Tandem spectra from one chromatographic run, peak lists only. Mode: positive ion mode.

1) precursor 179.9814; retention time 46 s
58.9988 (1)
82.0144 (33)
100.0247 (100)
118.0352 (43)
123.0407 (5)
141.0511 (3)
156.9651 (3)
157.0179 (2)
161.9399 (2)
174.9757 (4)
179.9812 (31)

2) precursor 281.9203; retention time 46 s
64.0164 (100)

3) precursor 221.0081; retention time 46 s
51.0048 (3)
64.0165 (4)
73.0474 (22)
80.9483 (11)
82.0143 (19)
91.0579 (37)
100.0249 (48)
118.0354 (18)
136.0438 (4)
152.9374 (3)
161.1311 (3)
179.9810 (57)
197.9919 (100)
198.0126 (5)
202.9975 (7)
216.0017 (4)
221.0082 (8)

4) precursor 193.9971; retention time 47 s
58.9984 (4)
74.0970 (8)
82.0144 (43)
91.0245 (6)
96.9955 (13)
100.0249 (100)
108.0816 (3)
118.0351 (45)
135.0444 (6)
140.9709 (4)
141.0515 (4)
170.9815 (5)
176.1092 (5)
179.9508 (5)
179.9811 (42)
181.9974 (4)
188.9910 (9)
193.9975 (6)

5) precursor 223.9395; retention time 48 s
68.9830 (11)
86.9932 (11)
93.0701 (5)
100.0250 (6)
105.0043 (6)
110.0093 (10)
128.0194 (78)
130.0170 (11)
146.0302 (19)
148.0277 (6)
151.0360 (6)
190.9887 (8)
200.9234 (100)
206.1181 (7)
209.9567 (15)
218.9339 (73)
218.9832 (18)
223.9390 (32)

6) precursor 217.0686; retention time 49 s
58.0660 (7)
82.0655 (7)
83.0498 (8)
95.0498 (8)
98.0604 (8)
112.0759 (7)
126.0914 (6)
133.0350 (8)
143.0193 (9)
145.0346 (6)
161.0299 (12)
168.1023 (7)
172.1135 (8)
185.1299 (7)
199.0527 (10)
199.1091 (8)
200.1076 (14)
217.0689 (100)

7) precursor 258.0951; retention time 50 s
58.0658 (12)
60.0563 (13)
69.9723 (4)
70.0657 (9)
78.1113 (4)
110.0600 (7)
120.0809 (5)
126.0385 (5)
166.0871 (6)
198.1128 (13)
211.9535 (15)
222.8025 (6)
240.1232 (5)
240.1593 (11)
258.0931 (100)

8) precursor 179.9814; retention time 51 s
58.9987 (2)
82.0143 (35)
100.0247 (100)
107.0733 (1)
118.0352 (45)
121.0892 (1)
123.0404 (5)
134.0965 (3)
141.0510 (3)
152.0709 (1)
156.9650 (3)
157.0178 (2)
162.0909 (6)
174.9754 (5)
179.9812 (30)

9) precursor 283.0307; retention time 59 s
110.0603 (5)
150.0552 (5)
167.0684 (5)
175.0875 (7)
176.0714 (7)
192.0650 (6)
209.0920 (6)
219.1129 (6)
221.0922 (9)
223.1086 (6)
237.0876 (8)
237.1235 (10)
247.1075 (12)
265.0815 (19)
265.1183 (24)
265.1514 (6)
266.9997 (14)
268.9782 (100)

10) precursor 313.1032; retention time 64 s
74.0970 (92)
84.0451 (37)
104.9205 (35)
109.0285 (33)
110.0600 (35)
124.0761 (43)
139.0851 (37)
152.0704 (43)
196.1319 (43)
206.0816 (61)
220.8419 (97)
249.0857 (64)
251.1045 (35)
267.1011 (70)
268.0840 (55)
295.0927 (100)
295.1304 (94)
296.1115 (45)

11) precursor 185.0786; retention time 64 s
69.0342 (5)
74.0971 (13)
79.0545 (4)
80.9481 (4)
83.0491 (4)
93.0705 (4)
97.0655 (4)
99.0447 (5)
102.0919 (4)
110.0606 (3)
111.0555 (4)
125.0603 (7)
126.1279 (5)
160.1510 (4)
161.9409 (5)
167.0824 (5)
175.0455 (4)
185.0782 (100)

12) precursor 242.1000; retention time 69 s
67.0547 (6)
74.0971 (7)
108.0810 (5)
110.0604 (7)
139.0511 (5)
140.0706 (7)
149.0256 (6)
182.0799 (6)
182.1179 (10)
185.2150 (6)
218.9839 (11)
224.1653 (13)
242.0989 (100)

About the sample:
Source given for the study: environmental samples
Mass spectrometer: Q Exactive HF
Preparation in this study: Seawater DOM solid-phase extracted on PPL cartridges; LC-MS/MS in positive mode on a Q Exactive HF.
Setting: incubation experiment E3
Method: LC-MS/MS positive mode, Q Exactive HF
Material: seawater dissolved organic matter
Extract: PPL solid-phase extraction
Dataset: LC-MS/MS based non-targeted metabolomics from PPL solid-phase-extracted DOM from EXPORTS
Keywords: DOM, LC-MS/MS
Accession: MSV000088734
